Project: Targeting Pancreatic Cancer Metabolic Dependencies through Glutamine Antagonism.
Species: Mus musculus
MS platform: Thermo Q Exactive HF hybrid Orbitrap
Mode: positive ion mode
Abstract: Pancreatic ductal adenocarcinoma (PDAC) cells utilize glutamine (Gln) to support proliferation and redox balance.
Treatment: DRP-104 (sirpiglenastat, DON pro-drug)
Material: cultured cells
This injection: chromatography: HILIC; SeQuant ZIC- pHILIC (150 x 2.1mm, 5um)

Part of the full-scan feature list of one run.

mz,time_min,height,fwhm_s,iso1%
77.9603,7.99,5.1e4,6,-
127.0726,7.99,4.4e4,24,-
262.1281,7.99,3.7e4,14,-
243.2062,7.99,3.3e4,12,-
473.1763,7.99,3.2e4,10,-
121.8478,8.01,1.5e5,11,-
121.8699,8.01,1.2e5,13,-
105.9538,8.01,5.4e4,84,-
214.1258,8.01,3.3e4,68,-
121.8243,8.04,1.2e5,6,-
156.0361,8.04,8.3e4,14,-
211.9829,8.04,7.0e4,60,-
487.3927,8.06,7.4e4,20,-
212.1261,8.06,5.5e4,65,-
150.0245,8.06,4.7e4,16,-
212.0621,8.06,4.7e4,13,-
212.1533,8.06,4.3e4,15,-
215.0935,8.08,2.0e5,129,-
212.0389,8.08,1.9e5,37,-
212.1490,8.08,1.5e5,14,-
87.0268,8.08,1.5e5,15,-
121.8250,8.08,1.4e5,13,-
151.0577,8.08,8.2e4,13,-
487.3985,8.08,7.7e4,24,-
89.0423,8.08,5.2e4,15,-
259.0199,8.08,4.4e4,15,-
156.1423,8.08,3.4e4,11,-
340.7070,8.08,3.4e4,32,-
195.1225,8.08,3.3e4,55,-
108.0107,8.08,3.2e4,8,-
146.0599,8.11,2.1e5,18,-
77.9707,8.11,1.2e5,10,-
144.0807,8.11,9.5e4,19,-
106.0488,8.11,7.3e4,10,-
78.0053,8.11,6.3e4,13,-
77.9594,8.11,5.6e4,16,-
156.0013,8.11,3.7e4,15,-
134.0311,8.11,3.6e4,13,-
159.0761,8.11,3.5e4,13,-
138.0190,8.11,3.5e4,13,-
316.2835,8.11,3.5e4,28,-
217.1064,8.11,3.3e4,107,-
151.0554,8.11,3.3e4,20,-
118.0652,8.13,1.2e5,22,-
227.0786,8.13,1.2e5,13,-
159.0915,8.13,1.1e5,13,-
77.9820,8.13,7.6e4,20,-
147.9835,8.13,7.1e4,72,-
157.0783,8.13,5.9e4,8,-
194.0219,8.13,4.3e4,17,-
201.0866,8.13,4.2e4,24,-
416.1834,8.13,4.0e4,14,-
249.0605,8.13,3.5e4,19,-
176.0373,8.13,3.2e4,16,-
91.0402,8.15,2.2e5,15,-
157.0712,8.15,1.2e5,14,-
187.0711,8.15,1.2e5,18,-
121.8667,8.15,1.1e5,11,-
77.9923,8.15,1.1e5,5,-
83.0609,8.15,7.6e4,73,-
105.0564,8.15,5.5e4,13,-
121.8916,8.15,5.2e4,19,-
268.1031,8.15,3.6e4,55,-
835.6629,8.15,3.3e4,42,-
212.0374,8.17,1.5e5,5,-
148.0602,8.17,1.0e5,17,-
111.0593,8.17,8.5e4,12,-
200.0357,8.17,7.2e4,18,-
108.0601,8.17,7.1e4,16,-
164.0917,8.17,5.0e4,11,-
258.1078,8.17,4.3e4,14,-
129.0658,8.17,4.1e4,111,-
170.0597,8.17,3.9e4,15,-
411.1220,8.17,3.6e4,13,-
212.1301,8.17,3.6e4,20,-
77.9713,8.20,1.1e5,11,-
156.1077,8.20,8.3e4,14,-
132.0808,8.20,6.1e4,15,-
461.1369,8.20,4.8e4,50,-
809.5839,8.20,4.7e4,39,-
212.8281,8.20,4.5e4,29,-
121.8019,8.20,3.8e4,35,-
121.8258,8.22,9.5e4,11,-
84.0813,8.22,4.6e4,26,-
367.1965,8.22,3.8e4,16,-
160.0966,8.22,3.4e4,93,-
170.1173,8.22,3.2e4,52,-
121.8267,8.24,1.0e5,14,-
121.8730,8.24,8.4e4,8,-
215.1019,8.24,4.2e4,66,-
140.0530,8.24,3.6e4,20,-
212.0332,8.24,3.4e4,35,-
740.5539,8.24,3.2e4,62,-
212.0405,8.26,1.5e5,21,-
106.0501,8.26,8.8e4,16,-
77.9943,8.26,8.7e4,12,-
190.1071,8.26,6.0e4,104,-
78.0059,8.26,4.3e4,9,-
129.1022,8.28,1.1e5,15,-
261.1438,8.28,9.8e4,23,-
77.9831,8.28,6.1e4,9,-
766.5701,8.28,4.2e4,71,-
327.1651,8.28,4.2e4,24,-
193.0946,8.28,4.0e4,21,-
121.8935,8.28,3.5e4,6,-
121.8489,8.30,1.1e5,10,-
121.8713,8.30,7.6e4,10,-
77.9717,8.30,7.2e4,13,-
212.0373,8.32,1.5e5,10,-
211.3673,8.32,3.6e4,23,-
284.1595,8.32,3.3e4,35,-
423.1809,8.34,2.2e5,60,-
138.0547,8.37,1.1e5,16,-
121.8237,8.37,8.3e4,9,-
125.1073,8.37,7.7e4,63,-
77.9695,8.37,6.2e4,10,-
211.9846,8.37,5.9e4,10,-
204.0866,8.41,1.9e5,17,-
121.8695,8.41,9.6e4,21,-
186.0761,8.41,7.4e4,20,-
282.0477,8.41,7.2e4,18,-
477.1604,8.43,2.6e5,17,17
222.0970,8.43,4.7e4,16,-
78.0048,8.43,3.5e4,10,-
113.0477,8.45,4.1e4,18,-
509.1581,8.45,3.3e4,9,-
121.8244,8.47,9.9e4,8,-
121.8672,8.47,8.0e4,11,-
128.9534,8.47,7.2e4,31,-
224.1127,8.47,4.0e4,9,-
144.0337,8.50,8.3e4,16,-
98.0426,8.50,6.5e4,16,-
656.2499,8.50,4.9e4,20,-
227.1135,8.50,4.8e4,25,-
100.0396,8.50,4.0e4,42,-
241.0923,8.50,3.6e4,16,-
145.9853,8.52,1.6e5,81,-
121.8244,8.52,8.9e4,6,-
205.1179,8.52,6.5e4,17,-
156.0766,8.52,5.7e4,37,-
77.9590,8.52,4.6e4,29,-
111.0554,8.54,9.1e4,26,-
185.0919,8.54,7.1e4,16,-
194.0534,8.54,6.8e4,13,-
77.9928,8.54,6.7e4,9,-
383.1579,8.54,6.0e4,16,-
145.0625,8.54,5.6e4,13,-
252.0483,8.54,5.1e4,30,-
224.1120,8.54,4.7e4,24,-
81.0340,8.54,4.6e4,13,-
72.0450,8.54,4.0e4,17,-
74.0243,8.57,6.8e4,12,-
68.0501,8.57,6.5e4,13,-
395.1406,8.57,5.9e4,13,-
99.0574,8.57,4.2e4,10,-
121.8451,8.59,1.1e5,12,-
261.1442,8.59,4.2e4,14,-
99.0443,8.59,4.2e4,18,-
144.0974,8.61,7.1e4,7,-
77.9812,8.61,6.2e4,20,-
98.0784,8.61,5.4e4,6,-
447.1588,8.61,5.1e4,48,-
212.0335,8.61,4.0e4,12,-
424.1845,8.61,3.5e4,39,-
77.9698,8.63,7.8e4,15,-
115.1231,8.63,4.7e4,68,-
175.0417,8.65,5.2e4,14,-
252.0481,8.65,3.8e4,6,-
385.1249,8.67,9.8e4,14,-
152.0898,8.67,3.3e4,16,-
190.0123,8.69,1.8e5,13,-
229.1541,8.69,9.4e4,17,-
121.8680,8.69,8.7e4,17,-
194.0478,8.69,6.1e4,25,-
193.1335,8.69,5.4e4,18,-
212.8288,8.69,4.5e4,36,-
198.1234,8.69,4.4e4,114,-
325.0868,8.69,4.3e4,10,-
130.0862,8.69,3.2e4,39,-
153.0535,8.72,8.8e4,15,-
121.8435,8.72,6.8e4,8,-
288.2018,8.72,4.8e4,30,-
153.0405,8.72,3.4e4,17,-
103.9556,8.74,1.2e5,202,-
121.8239,8.76,9.5e4,5,-
228.1959,8.76,7.6e4,12,-
842.6602,8.76,3.2e4,8,-
121.8462,8.78,1.0e5,7,-
257.1232,8.78,3.6e4,26,-
243.2063,8.78,3.4e4,62,-
213.1225,8.80,1.6e5,149,-
339.0648,8.80,8.5e4,15,-
408.1221,8.80,7.6e4,11,-
786.1617,8.80,7.4e4,20,31
252.1184,8.83,1.1e5,15,-
275.0456,8.83,1.1e5,19,-
127.0501,8.83,1.1e5,16,-
124.0869,8.83,7.1e4,52,-
405.1975,8.83,4.8e4,12,-
212.0631,8.83,4.7e4,35,-
470.1561,8.83,4.4e4,20,-
361.0466,8.83,3.7e4,18,-
280.2625,8.83,3.1e4,84,-
73.0847,8.85,2.5e5,6,-
217.1177,8.85,2.2e5,23,-
338.1543,8.85,8.8e4,16,-
114.0550,8.85,4.8e4,20,-
342.2010,8.88,3.7e4,21,-
212.0385,8.90,2.5e5,37,9
77.9932,8.90,1.2e5,6,-
77.9706,8.90,1.2e5,8,-
170.0922,8.90,1.1e5,15,-
77.9816,8.90,8.1e4,6,-
212.2058,8.90,7.5e4,32,-
189.0242,8.90,5.1e4,19,-
469.1637,8.92,1.7e5,24,-
121.8706,8.92,1.0e5,14,-
218.0845,8.92,7.1e4,15,-
279.0552,8.92,6.6e4,15,-
72.0702,8.92,5.7e4,14,-
260.1960,8.92,4.1e4,26,-
212.0334,8.92,3.9e4,29,-
218.0653,8.92,3.6e4,16,-
348.0690,8.92,3.5e4,15,-
121.8484,8.94,1.5e5,9,-
121.8262,8.94,1.2e5,9,-
258.0706,8.94,5.5e4,17,-
190.1071,8.94,5.1e4,41,-
491.1577,8.94,4.6e4,15,-
96.0447,8.94,4.6e4,58,-
118.0399,8.94,4.0e4,13,-
270.1437,8.96,1.9e5,19,-
77.9696,8.96,1.4e5,6,-
77.9919,8.96,1.3e5,5,-
77.9798,8.96,9.1e4,6,-
96.0811,8.96,5.0e4,13,-
124.0748,8.96,4.9e4,10,-
679.2480,8.96,4.2e4,28,-
262.0901,8.96,3.3e4,9,-
257.1486,8.98,7.8e4,33,-
232.0924,8.98,5.5e4,15,-
240.1084,8.98,5.1e4,15,-
244.1899,8.98,4.1e4,10,-
193.1333,8.98,3.8e4,22,-
162.0500,8.98,3.5e4,12,-
212.1494,9.01,1.9e5,8,-
121.8454,9.01,1.7e5,9,-
77.9926,9.01,1.6e5,13,-
76.0885,9.01,1.4e5,13,-
77.9818,9.01,1.0e5,9,-
73.0784,9.01,4.1e4,9,-
292.1256,9.01,3.8e4,20,-
212.0476,9.01,3.4e4,55,-
211.3648,9.03,6.4e4,9,-
119.0833,9.03,6.2e4,13,-
500.2948,9.03,3.7e4,11,-
209.1387,9.05,1.2e5,17,36
540.1633,9.05,1.0e5,12,-
78.0029,9.05,7.9e4,16,-
212.7693,9.05,4.0e4,24,-
100.1123,9.05,3.5e4,87,-
77.9804,9.07,1.0e5,6,-
252.0482,9.07,4.5e4,9,-
212.1317,9.07,3.4e4,33,-
135.0298,9.09,1.0e5,21,-
91.0295,9.09,7.9e4,23,-
83.0608,9.09,7.7e4,17,-
835.6620,9.09,4.1e4,10,-
304.1853,9.09,3.7e4,10,-
567.1884,9.09,3.5e4,5,-
121.8228,9.12,2.4e5,11,-
121.8453,9.12,2.4e5,8,-
130.1855,9.12,2.2e5,8,-
77.9915,9.12,1.5e5,26,-
350.1544,9.12,1.0e5,9,-
144.0655,9.12,9.3e4,12,-
328.0614,9.12,8.1e4,15,-
495.1843,9.12,6.6e4,10,-
417.2690,9.12,5.5e4,16,-
285.0948,9.12,4.1e4,14,-
166.0855,9.12,4.1e4,7,-
121.7784,9.12,3.8e4,8,-
307.0768,9.12,3.4e4,12,-
110.0350,9.12,3.3e4,12,-
116.0493,9.14,1.8e5,7,-
116.1153,9.14,1.7e5,10,-
487.3856,9.14,1.3e5,14,-
199.0916,9.14,6.3e4,9,-
163.0532,9.14,4.8e4,8,-
212.1267,9.14,3.3e4,12,-
116.0253,9.16,2.3e5,7,-
77.9691,9.16,1.9e5,5,-
307.0829,9.16,1.6e5,18,-
116.3666,9.16,8.6e4,7,-
121.8777,9.16,5.8e4,7,-
122.0607,9.18,2.5e5,13,-
116.0577,9.18,1.9e5,6,-
77.9793,9.18,1.6e5,8,-
121.8532,9.18,7.6e4,29,-
121.8757,9.18,5.6e4,8,-
122.0675,9.18,4.2e4,10,-
77.9798,9.20,1.9e5,8,-
589.1699,9.20,1.5e5,13,-
160.0341,9.20,1.1e5,7,-
78.0037,9.20,1.1e5,9,-
122.0354,9.20,1.1e5,18,-
115.7757,9.20,9.3e4,18,-
157.0969,9.20,9.0e4,9,-
70.0550,9.20,8.0e4,17,-
371.1206,9.20,7.1e4,13,-
122.4044,9.20,6.9e4,11,-
121.8530,9.20,6.7e4,13,-
121.7664,9.20,4.0e4,15,-
121.8102,9.20,3.6e4,22,-
610.8044,9.20,3.5e4,8,-
726.9074,9.20,3.5e4,9,-
77.9798,9.23,1.7e5,17,-
115.7748,9.23,1.5e5,10,-
78.0017,9.23,1.2e5,10,-
121.7986,9.23,9.7e4,12,-
209.1392,9.23,8.9e4,9,-
77.9573,9.23,8.8e4,19,-
121.7653,9.23,6.5e4,10,-
166.0481,9.23,6.4e4,6,-
487.1970,9.23,6.3e4,9,-
77.9461,9.23,6.0e4,16,-
93.7182,9.23,5.1e4,13,-
68.0501,9.23,4.5e4,10,-
518.1698,9.23,4.3e4,16,-
71.0731,9.23,3.3e4,9,-
121.8425,9.25,1.9e5,9,-
487.3783,9.25,1.8e5,29,-
78.0020,9.25,1.4e5,9,-
121.8627,9.25,1.1e5,9,-
77.9671,9.25,1.1e5,7,-
121.8188,9.25,1.0e5,6,-
77.9559,9.25,9.4e4,5,-
941.2851,9.25,9.1e4,23,-
116.3435,9.25,7.6e4,7,-
328.1604,9.25,6.4e4,23,-
121.7770,9.25,5.3e4,7,-
74.0791,9.25,4.7e4,12,-
78.0255,9.25,4.5e4,24,-
121.8146,9.25,4.3e4,42,-
130.0999,9.25,4.2e4,29,-
323.0569,9.25,4.0e4,18,-
77.9344,9.25,3.7e4,13,-
130.2123,9.27,2.6e5,6,-
77.9688,9.27,1.6e5,16,-
231.1332,9.27,1.3e5,20,-
160.0343,9.27,1.1e5,10,-
77.9566,9.27,1.1e5,6,-
138.0523,9.27,1.1e5,10,-
115.7988,9.27,9.7e4,10,-
71.0628,9.27,6.9e4,8,-
121.8548,9.27,6.5e4,21,-
940.6859,9.27,6.4e4,13,-
221.0164,9.27,6.2e4,17,-
77.9856,9.27,5.8e4,32,-
87.2145,9.27,4.5e4,39,-
121.8240,9.29,1.9e5,8,-
121.8887,9.29,1.1e5,17,-
74.0728,9.29,1.0e5,14,-
78.0040,9.29,7.3e4,12,-
77.9600,9.29,7.0e4,10,-
157.0971,9.29,6.6e4,10,-
123.0888,9.29,5.4e4,13,-
113.1074,9.29,4.5e4,8,-
163.0532,9.29,3.8e4,11,-
77.9916,9.31,2.4e5,8,-
116.1163,9.31,2.2e5,6,-
487.3845,9.31,1.9e5,26,-
333.1706,9.31,1.8e5,18,-
219.0179,9.31,1.3e5,17,-
78.0023,9.31,1.3e5,5,-
121.7998,9.31,1.1e5,20,-
79.0422,9.31,1.0e5,13,-
194.0476,9.31,7.7e4,16,-
487.5622,9.31,7.3e4,21,-
121.8165,9.31,7.1e4,22,-
146.1649,9.31,6.1e4,38,-
225.0323,9.31,5.9e4,12,-
216.6134,9.31,5.0e4,34,-
121.8724,9.31,4.8e4,8,-
130.5103,9.33,9.2e4,18,-
73.0890,9.33,8.2e4,30,-
940.7820,9.33,5.9e4,9,-
121.7913,9.33,5.4e4,13,-
77.9736,9.33,4.4e4,36,-
116.0257,9.35,1.9e5,12,-
77.9845,9.35,9.5e4,18,-
77.9874,9.35,7.4e4,23,-
121.8149,9.35,6.7e4,25,-
487.2081,9.35,6.5e4,38,-
77.9650,9.35,4.7e4,25,-
77.9547,9.35,3.9e4,26,-
96.0640,9.35,3.4e4,8,-
117.1021,9.35,3.3e4,10,-
129.8078,9.37,1.8e5,25,-
77.9805,9.37,1.6e5,21,-
